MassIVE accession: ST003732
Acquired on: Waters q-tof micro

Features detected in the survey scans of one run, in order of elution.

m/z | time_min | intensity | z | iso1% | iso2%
774.648 | 5.83 | 1.5e3 | - | - | -
748.635 | 5.83 | 1.4e3 | - | - | -
890.662 | 5.84 | 5.8e3 | 1 | 62 | -
848.655 | 5.84 | 3.8e3 | 1 | 52 | -
846.677 | 5.84 | 2.4e3 | - | - | -
853.704 | 5.84 | 2.2e3 | - | - | -
845.688 | 5.84 | 1.6e3 | - | - | -
896.703 | 5.84 | 2.7e3 | - | - | -
945.627 | 5.84 | 1.5e3 | 1 | 58 | -
904.651 | 5.84 | 2.1e3 | - | - | -
902.698 | 5.84 | 1.9e3 | - | - | -
852.687 | 5.85 | 4.7e3 | - | - | -
782.631 | 5.85 | 2.2e3 | - | - | -
720.566 | 5.85 | 1.5e3 | - | - | -
872.626 | 5.85 | 2.6e3 | - | - | -
762.638 | 5.86 | 9.7e3 | 1 | 56 | -
916.674 | 5.86 | 3.1e3 | 1 | 58 | -
812.618 | 5.86 | 3.0e3 | - | - | -
932.645 | 5.86 | 1.5e3 | - | - | -
709.518 | 5.86 | 1.6e3 | - | - | -
684.571 | 5.87 | 1.2e4 | 1 | 52 | 17
704.668 | 5.87 | 8.7e3 | 1 | 47 | 14
644.526 | 5.87 | 1.5e3 | - | - | -
389.307 | 5.87 | 2.6e3 | 1 | 31 | -
690.652 | 5.87 | 1.8e3 | 1 | 42 | -
822.601 | 5.88 | 4.4e3 | 1 | 40 | -
605.508 | 5.88 | 2.4e3 | - | - | -
651.525 | 5.88 | 1.4e3 | - | - | -
616.565 | 5.89 | 3.7e3 | 1 | 32 | 11
899.671 | 5.89 | 2.4e3 | - | - | -
594.584 | 5.89 | 1.6e3 | 1 | 31 | -
576.572 | 5.89 | 2.9e3 | - | - | -
786.612 | 5.89 | 2.5e3 | - | - | -
823.597 | 5.89 | 2.1e3 | - | - | -
652.633 | 5.89 | 1.7e3 | - | - | -
824.619 | 5.90 | 1.1e4 | - | - | -
796.587 | 5.90 | 3.0e3 | - | - | -
642.578 | 5.90 | 6.2e3 | 1 | 52 | 11
658.553 | 5.90 | 3.6e3 | - | - | -
632.537 | 5.90 | 2.1e3 | 1 | 35 | -
746.596 | 5.90 | 1.7e3 | - | - | -
669.544 | 5.90 | 7.0e3 | 1 | 58 | 11
678.650 | 5.90 | 3.7e3 | 1 | 47 | -
620.598 | 5.90 | 3.6e3 | 1 | 52 | -
804.589 | 5.90 | 3.1e3 | 1 | 48 | -
603.588 | 5.90 | 2.5e3 | - | - | -
602.587 | 5.91 | 6.9e3 | 1 | 53 | -
630.613 | 5.91 | 3.1e3 | - | - | -
827.630 | 5.91 | 2.7e3 | - | - | -
786.601 | 5.91 | 1.9e3 | - | - | -
892.677 | 5.91 | 1.5e3 | - | - | -
685.519 | 5.91 | 7.2e3 | 1 | 47 | -
664.587 | 5.91 | 6.0e3 | 1 | 43 | -
802.614 | 5.91 | 1.7e3 | - | - | -
677.557 | 5.91 | 1.5e3 | - | - | -
826.638 | 5.91 | 7.1e3 | - | - | -
648.628 | 5.91 | 5.9e3 | 1 | 40 | -
870.680 | 5.91 | 2.6e3 | - | - | -
869.740 | 5.91 | 2.6e3 | - | - | -
996.738 | 5.91 | 1.5e3 | 1 | 48 | -
607.571 | 5.92 | 1.9e3 | - | - | -
722.510 | 5.92 | 1.8e3 | - | - | -
630.619 | 5.92 | 3.5e3 | 1 | 63 | -
708.510 | 5.92 | 2.9e3 | 1 | 56 | -
874.665 | 5.92 | 2.6e3 | 1 | 62 | -
771.575 | 5.92 | 2.3e3 | - | - | -
693.520 | 5.92 | 1.9e3 | 1 | 54 | -
770.553 | 5.92 | 1.7e3 | - | - | -
858.668 | 5.92 | 1.4e3 | - | - | -
770.583 | 5.92 | 3.0e3 | - | - | -
690.606 | 5.92 | 1.8e3 | 1 | 57 | -
678.549 | 5.92 | 1.4e3 | - | - | -
827.697 | 5.93 | 6.7e3 | 1 | 58 | -
804.644 | 5.93 | 2.4e3 | - | - | -
677.548 | 5.93 | 1.9e3 | - | - | -
878.707 | 5.93 | 1.6e3 | - | - | -
734.569 | 5.93 | 1.6e3 | - | - | -
920.710 | 5.93 | 4.2e3 | 1 | 40 | 28
947.733 | 5.93 | 1.7e3 | - | - | -
802.632 | 5.93 | 1.5e3 | - | - | -
673.515 | 5.93 | 1.9e3 | 1 | 54 | -
631.527 | 5.94 | 4.7e3 | 1 | 51 | -
834.687 | 5.94 | 2.1e3 | - | - | -
679.564 | 5.94 | 1.5e3 | 1 | 59 | -
647.502 | 5.94 | 4.6e3 | 1 | 39 | -
695.552 | 5.94 | 3.1e3 | - | - | -
657.545 | 5.94 | 2.0e3 | - | - | -
827.716 | 5.95 | 3.0e3 | - | - | -
626.572 | 5.95 | 2.4e3 | 1 | 43 | -
761.581 | 5.95 | 1.9e3 | - | - | -
907.685 | 5.95 | 1.9e3 | 1 | 29 | -
853.659 | 5.96 | 1.0e4 | 1 | 52 | 15
905.671 | 5.96 | 5.6e3 | 1 | 67 | -
669.526 | 5.96 | 4.5e3 | - | - | -
766.655 | 5.96 | 1.1e4 | 1 | 55 | 17
822.623 | 5.96 | 1.0e4 | 1 | 52 | -
654.547 | 5.96 | 1.9e3 | - | - | -
877.672 | 5.96 | 1.7e3 | - | - | -
605.603 | 5.96 | 1.4e3 | - | - | -
604.604 | 5.96 | 2.0e3 | - | - | -
1022.765 | 5.96 | 1.6e3 | - | - | -
734.573 | 5.96 | 1.5e3 | - | - | -
826.659 | 5.97 | 7.7e3 | - | - | -
631.566 | 5.97 | 3.9e3 | 1 | 43 | -
855.669 | 5.97 | 1.7e3 | - | - | -
830.665 | 5.97 | 1.2e4 | 1 | 53 | -
852.665 | 5.97 | 5.6e3 | - | - | -
653.549 | 5.97 | 4.0e3 | - | - | -
946.724 | 5.97 | 2.0e3 | 1 | 54 | -
720.579 | 5.97 | 1.5e3 | 1 | 48 | -
802.685 | 5.97 | 3.0e3 | - | - | -
801.671 | 5.98 | 8.9e3 | - | - | -
808.641 | 5.98 | 7.3e3 | - | - | -
646.613 | 5.98 | 6.4e3 | 1 | 44 | -
1022.754 | 5.98 | 1.8e3 | 1 | 59 | 27
670.522 | 5.98 | 1.6e3 | 1 | 48 | -
648.510 | 5.98 | 1.5e3 | - | - | -
621.495 | 5.98 | 1.5e3 | - | - | -
668.597 | 5.98 | 1.2e4 | 1 | 56 | -
628.604 | 5.98 | 1.1e4 | 1 | 42 | -
850.673 | 5.98 | 5.1e3 | 1 | 57 | -
685.565 | 5.98 | 3.0e3 | - | - | -
809.628 | 5.98 | 2.9e3 | - | - | -
746.610 | 5.98 | 1.9e3 | - | - | -
704.665 | 5.98 | 5.8e3 | 1 | 45 | 17
841.711 | 5.98 | 2.9e3 | - | - | -
882.695 | 5.98 | 2.3e3 | 1 | 65 | -
947.731 | 5.98 | 1.7e3 | - | - | -
834.641 | 5.98 | 1.4e3 | - | - | -
684.570 | 5.99 | 6.0e3 | 1 | 57 | 22
832.242 | 5.99 | 2.0e3 | 1 | 78 | -
840.568 | 5.99 | 1.4e3 | - | - | -
746.598 | 5.99 | 1.4e3 | 1 | 60 | -
972.738 | 6.00 | 2.9e3 | 1 | 50 | -
774.594 | 6.00 | 2.3e3 | - | - | -
944.711 | 6.00 | 6.5e3 | 1 | 56 | 55
622.613 | 6.00 | 5.4e3 | 1 | 44 | -
822.671 | 6.00 | 4.1e3 | - | - | -
849.678 | 6.01 | 4.9e3 | - | - | -
696.569 | 6.01 | 1.7e3 | - | - | -
973.750 | 6.01 | 1.5e3 | - | - | -
690.602 | 6.01 | 3.2e3 | 1 | 47 | -
680.662 | 6.01 | 1.5e3 | - | - | -
711.533 | 6.01 | 5.2e3 | 1 | 49 | 16
811.667 | 6.02 | 7.1e3 | 1 | 48 | -
644.594 | 6.02 | 4.6e3 | 1 | 48 | -
695.559 | 6.02 | 4.0e3 | - | - | -
880.693 | 6.02 | 2.6e3 | - | - | -
774.630 | 6.02 | 6.7e3 | 1 | 43 | -
660.566 | 6.02 | 2.7e3 | - | - | -
831.691 | 6.02 | 1.6e3 | - | - | -
721.506 | 6.02 | 3.8e3 | - | - | -
878.699 | 6.03 | 1.1e4 | 1 | 62 | 20
830.671 | 6.03 | 6.9e3 | - | - | -
805.665 | 6.03 | 3.0e3 | - | - | -
642.578 | 6.03 | 1.8e3 | 1 | 49 | -
782.597 | 6.03 | 1.6e3 | 1 | 39 | -
812.684 | 6.03 | 1.5e3 | - | - | -
826.641 | 6.04 | 4.3e3 | - | - | -
920.706 | 6.04 | 4.1e3 | 1 | 57 | -
597.600 | 6.04 | 1.6e3 | - | - | -
593.596 | 6.04 | 1.9e3 | 1 | 56 | -
634.554 | 6.04 | 1.9e3 | 1 | 51 | -
874.665 | 6.06 | 5.9e3 | 1 | 57 | -
596.596 | 6.06 | 5.5e3 | - | - | -
918.695 | 6.06 | 5.2e3 | - | - | -
618.580 | 6.06 | 3.5e3 | 1 | 51 | -
840.625 | 6.06 | 3.2e3 | - | - | -
669.540 | 6.06 | 2.2e3 | - | - | -
848.691 | 6.06 | 2.0e3 | - | - | -
664.582 | 6.06 | 1.6e3 | - | - | -
890.638 | 6.06 | 1.5e3 | - | - | -
656.617 | 6.06 | 1.4e3 | - | - | -
672.570 | 6.06 | 3.5e3 | 1 | 43 | -
839.638 | 6.06 | 3.3e3 | - | - | -
849.683 | 6.06 | 2.6e3 | - | - | -
685.516 | 6.06 | 2.3e3 | 1 | 44 | -
712.381 | 6.06 | 1.7e3 | - | - | -
656.593 | 6.07 | 5.0e3 | 1 | 64 | -
918.690 | 6.07 | 3.6e3 | - | - | -
891.652 | 6.07 | 3.3e3 | 1 | 89 | 29
634.612 | 6.07 | 2.1e3 | 1 | 63 | -
895.694 | 6.07 | 1.9e3 | - | - | -
851.653 | 6.07 | 1.8e3 | - | - | -
616.601 | 6.07 | 5.3e3 | 1 | 48 | -
710.384 | 6.07 | 4.5e3 | - | - | -
752.407 | 6.07 | 5.0e3 | - | - | -
826.655 | 6.07 | 3.7e3 | - | - | -
650.640 | 6.07 | 3.2e3 | 1 | 54 | -
814.696 | 6.07 | 3.0e3 | - | - | -
692.666 | 6.07 | 3.0e3 | - | - | -
834.675 | 6.08 | 8.2e3 | 1 | 68 | -
798.635 | 6.08 | 6.7e3 | 1 | 52 | 39
894.692 | 6.08 | 4.0e3 | - | - | -
850.658 | 6.08 | 3.9e3 | - | - | -
695.539 | 6.08 | 2.4e3 | 1 | 53 | -
693.661 | 6.08 | 1.5e3 | - | - | -
812.696 | 6.08 | 9.8e3 | - | - | -
338.342 | 6.08 | 3.0e3 | - | - | -
844.657 | 6.08 | 2.9e3 | 1 | 47 | -
